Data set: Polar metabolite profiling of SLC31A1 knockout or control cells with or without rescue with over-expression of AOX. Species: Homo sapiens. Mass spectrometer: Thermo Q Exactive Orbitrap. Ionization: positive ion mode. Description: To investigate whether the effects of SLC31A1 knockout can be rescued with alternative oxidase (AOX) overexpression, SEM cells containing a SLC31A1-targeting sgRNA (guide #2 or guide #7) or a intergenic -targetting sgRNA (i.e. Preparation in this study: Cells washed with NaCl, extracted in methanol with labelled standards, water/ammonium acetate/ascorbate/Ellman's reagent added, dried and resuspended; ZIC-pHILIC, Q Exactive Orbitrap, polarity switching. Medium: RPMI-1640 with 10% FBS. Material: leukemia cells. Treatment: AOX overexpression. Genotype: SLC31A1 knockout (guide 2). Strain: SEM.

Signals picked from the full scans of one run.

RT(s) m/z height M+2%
484 378.101 8.9e4 -
484 158.045 8.3e4 -
484 140.034 6.9e4 -
484 413.047 6.8e4 -
484 129.018 6.4e4 -
484 544.151 6.3e4 -
484 143.034 5.8e4 -
484 307.081 5.5e4 -
484 323.079 4.7e4 -
485 291.051 3.2e5 -
485 232.043 2.7e5 -
485 190.071 2.7e5 -
485 258.080 2.6e5 -
485 208.045 2.5e5 -
485 307.065 2.4e5 -
485 380.117 2.0e5 -
485 233.066 1.9e5 -
485 168.011 1.5e5 -
485 313.033 1.5e5 -
485 192.121 1.1e5 -
485 351.009 9.9e4 -
485 364.067 9.2e4 -
485 338.071 8.5e4 -
485 168.077 7.5e4 -
485 304.102 7.0e4 -
485 327.079 6.7e4 -
485 498.108 5.7e4 -
485 182.045 5.2e4 -
485 104.034 4.7e4 -
487 218.066 2.9e5 -
487 315.080 2.3e5 -
487 90.055 1.8e5 -
487 333.080 1.8e5 -
487 336.072 1.7e5 -
487 214.032 1.7e5 -
487 147.029 1.5e5 -
487 387.089 1.2e5 -
487 368.117 6.5e4 -
487 491.101 6.1e4 -
487 331.113 5.0e4 -
487 760.575 4.6e4 -
488 216.087 2.7e5 -
488 260.076 2.5e5 -
488 142.050 2.3e5 -
488 273.058 1.9e5 -
488 242.066 1.2e5 -
488 176.055 1.1e5 -
488 331.064 9.8e4 -
488 352.123 8.6e4 -
488 259.092 8.4e4 -
488 162.040 6.8e4 -
488 405.113 6.3e4 -
488 308.097 5.8e4 -
490 263.087 2.7e5 -
490 303.068 1.5e5 -
490 379.133 7.8e4 -
490 298.112 7.4e4 -
490 358.054 6.4e4 -
490 389.069 5.2e4 -
491 366.138 1.7e5 -
491 106.086 1.7e5 -
491 361.074 9.8e4 -
491 157.050 6.9e4 -
491 666.129 6.5e4 -
491 194.102 5.7e4 -
491 234.061 4.9e4 -
493 407.080 2.1e5 -
493 302.097 1.2e5 -
493 291.081 8.8e4 -
493 386.129 7.3e4 -
493 516.119 7.0e4 -
493 267.119 5.5e4 -
493 356.117 5.5e4 -
493 360.091 4.6e4 -
493 340.086 4.4e4 -
494 238.092 3.2e5 -
494 332.075 2.4e5 -
494 213.087 1.8e5 -
494 203.056 1.5e5 -
494 146.081 1.3e5 -
494 123.989 1.0e5 -
494 354.102 8.2e4 -
494 429.062 5.4e4 -
496 183.076 1.2e5 -
496 192.061 1.1e5 -
496 317.047 8.7e4 -
496 563.107 8.2e4 -
496 228.050 7.9e4 -
496 261.072 6.3e4 -
496 229.199 5.1e4 -
496 118.050 5.0e4 -
496 275.107 4.3e4 -
497 314.084 9.5e4 -
497 318.117 5.8e4 -
497 363.032 5.6e4 -
499 347.057 3.3e5 -
499 398.127 1.8e5 -
499 396.112 1.5e5 -
499 344.107 1.0e5 -
499 166.090 9.6e4 -
